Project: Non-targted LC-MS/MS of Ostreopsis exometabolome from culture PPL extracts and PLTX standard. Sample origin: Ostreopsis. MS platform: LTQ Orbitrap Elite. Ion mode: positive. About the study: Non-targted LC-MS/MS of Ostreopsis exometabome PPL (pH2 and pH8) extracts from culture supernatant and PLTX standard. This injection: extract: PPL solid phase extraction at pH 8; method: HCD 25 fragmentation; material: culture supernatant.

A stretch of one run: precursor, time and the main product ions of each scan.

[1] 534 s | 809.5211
809.523 : 1000 / 807.516 : 142 / 170.970 : 18 / 759.133 : 17 / 807.787 : 17 / 579.781 : 17 / 423.936 : 17 / 330.216 : 17 / 634.174 : 17 / 477.758 : 16 / 313.743 : 16 / 539.457 : 15 / 371.932 : 15 / 91.994 : 15 / 52.013 : 13

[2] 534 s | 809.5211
737.501 : 1000 / 809.522 : 327 / 738.503 : 159 / 763.517 : 99 / 747.487 : 77 / 677.443 : 49

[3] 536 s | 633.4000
575.355 : 1000 / 633.403 : 793 / 321.167 : 618 / 615.388 : 511 / 461.287 : 479 / 335.219 : 450 / 613.389 : 275 / 361.233 : 150 / 557.344 : 139 / 573.361 : 113 / 631.394 : 80 / 614.382 : 70 / 587.395 : 68 / 303.156 : 66 / 277.177 : 65 / 295.149 : 64 / 569.379 : 59 / 597.373 : 53 / 495.214 : 50 / 551.354 : 48 / 241.069 : 44

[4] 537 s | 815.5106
815.512 : 1000 / 813.528 : 118 / 813.396 : 70 / 674.392 : 23 / 253.874 : 23 / 154.011 : 21 / 129.168 : 20 / 146.965 : 20 / 563.692 : 20 / 624.120 : 19 / 480.660 : 19 / 121.068 : 19 / 72.052 : 19 / 70.983 : 19 / 106.954 : 19 / 137.901 : 18 / 122.988 : 18 / 212.777 : 18 / 121.101 : 18 / 190.960 : 18 / 123.109 : 18 / 145.848 : 18 / 56.922 : 17

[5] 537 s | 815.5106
815.512 : 1000 / 729.402 : 106 / 689.371 : 49 / 465.246 : 22 / 421.220 : 19 / 509.271 : 16 / 377.193 : 14 / 479.259 : 14 / 553.299 : 14 / 435.232 : 13 / 730.405 : 10 / 391.208 : 9 / 743.418 : 9 / 523.289 : 9 / 463.255 : 9 / 419.227 : 8 / 414.261 : 8 / 597.324 : 8 / 493.277 : 8 / 449.250 : 8 / 375.199 : 6 / 507.286 : 6 / 641.349 : 6 / 405.223 : 5 / 331.171 : 5 / 287.147 : 5 / 333.166 : 5 / 537.305 : 5

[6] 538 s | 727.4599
727.460 : 1000 / 641.350 : 104 / 601.319 : 72 / 671.339 : 28 / 377.193 : 28 / 709.465 : 25 / 421.219 : 24 / 391.209 : 18 / 333.167 : 17 / 465.246 : 17 / 509.275 : 16 / 710.471 : 14 / 220.081 : 13 / 725.444 : 13 / 655.367 : 12 / 553.299 : 11 / 567.313 : 11 / 435.234 : 11 / 405.224 : 10 / 479.260 : 10 / 672.343 : 10 / 347.183 : 9 / 449.253 : 8 / 375.199 : 8 / 419.230 : 8 / 490.388 : 8 / 511.251 : 7 / 523.286 : 7 / 287.147 : 7 / 243.120 : 6 / 611.338 : 6 / 423.198 : 6 / 433.255 : 6 / 493.282 : 6 / 361.198 : 6 / 475.192 : 6

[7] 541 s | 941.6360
941.637 : 1000

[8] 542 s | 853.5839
853.584 : 1000

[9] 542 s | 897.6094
897.611 : 1000 / 133.085 : 10 / 89.059 : 9 / 135.080 : 5

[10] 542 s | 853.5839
853.585 : 1000 / 795.543 : 8

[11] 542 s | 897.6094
897.611 : 1000

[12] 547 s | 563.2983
519.310 : 1000 / 233.153 : 851 / 275.091 : 762 / 563.299 : 506 / 357.133 : 501 / 520.313 : 380 / 257.153 : 335 / 257.081 : 277 / 329.138 : 193 / 331.154 : 175 / 535.305 : 173 / 234.157 : 148 / 276.094 : 130 / 313.143 : 114 / 358.136 : 113 / 285.148 : 97 / 491.314 : 85 / 301.070 : 71 / 347.148 : 67 / 521.316 : 65 / 258.157 : 65 / 536.308 : 57 / 258.084 : 49 / 283.060 : 48 / 301.143 : 44 / 330.141 : 44

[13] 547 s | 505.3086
505.312 : 1000 / 503.353 : 751

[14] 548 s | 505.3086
505.312 : 1000 / 503.355 : 346 / 305.157 : 169 / 335.167 : 35 / 485.323 : 20 / 459.345 : 20

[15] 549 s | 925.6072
853.585 : 1000 / 854.588 : 218 / 925.606 : 185

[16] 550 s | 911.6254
911.627 : 1000 / 103.039 : 13 / 291.233 : 9 / 89.060 : 7 / 87.044 : 5 / 133.086 : 5

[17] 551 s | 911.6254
911.627 : 1000 / 853.585 : 8

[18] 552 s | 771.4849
771.486 : 1000

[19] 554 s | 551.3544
551.355 : 1000

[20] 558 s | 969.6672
969.668 : 1000 / 104.107 : 8

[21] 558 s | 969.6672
969.669 : 1000

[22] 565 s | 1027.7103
1027.710 : 1000

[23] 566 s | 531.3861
531.386 : 1000

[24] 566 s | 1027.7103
1027.712 : 1000

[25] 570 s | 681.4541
681.454 : 1000 / 679.484 : 44 / 89.060 : 6 / 123.080 : 6 / 133.086 : 6

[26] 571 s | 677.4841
677.480 : 1000 / 675.469 : 152

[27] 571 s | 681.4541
681.454 : 1000 / 679.478 : 70 / 401.229 : 19 / 431.262 : 11

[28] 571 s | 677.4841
677.481 : 1000 / 675.464 : 362 / 387.213 : 51

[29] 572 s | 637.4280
637.428 : 1000 / 581.241 : 95 / 525.179 : 33 / 582.244 : 31 / 393.086 : 17 / 219.174 : 13 / 259.169 : 10 / 526.181 : 9 / 133.086 : 6 / 117.090 : 6 / 115.075 : 6 / 59.050 : 5

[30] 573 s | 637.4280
581.242 : 1000 / 582.245 : 347 / 525.180 : 345 / 637.429 : 233 / 526.183 : 78 / 583.248 : 62

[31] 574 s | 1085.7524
1085.752 : 1000 / 1027.711 : 5

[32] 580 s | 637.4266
637.428 : 1000 / 635.471 : 18 / 133.086 : 13 / 335.182 : 10 / 215.128 : 9 / 89.060 : 7 / 117.092 : 6 / 283.264 : 5 / 59.050 : 5 / 491.341 : 5 / 209.154 : 5

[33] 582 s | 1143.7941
1143.796 : 1000

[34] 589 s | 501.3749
501.376 : 1000 / 485.348 : 50 / 359.206 : 37 / 486.351 : 9 / 291.232 : 8 / 299.061 : 6 / 311.160 : 6 / 413.231 : 6 / 446.363 : 5

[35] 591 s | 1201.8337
1201.836 : 1000 / 1143.790 : 6

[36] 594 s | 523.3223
523.317 : 1000 / 463.303 : 798 / 365.266 : 235 / 464.306 : 209 / 403.281 : 87 / 381.299 : 62 / 366.269 : 40 / 465.309 : 32

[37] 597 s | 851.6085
851.605 : 1000 / 849.587 : 11

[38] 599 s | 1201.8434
1201.835 : 1000 / 1199.822 : 44

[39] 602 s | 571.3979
345.242 : 1000 / 209.153 : 986 / 363.252 : 938 / 571.398 : 456 / 364.256 : 197 / 346.245 : 193 / 210.157 : 108 / 553.388 : 84 / 289.179 : 74 / 327.231 : 60 / 569.396 : 52

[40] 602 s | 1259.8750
1259.878 : 1000 / 1257.865 : 23
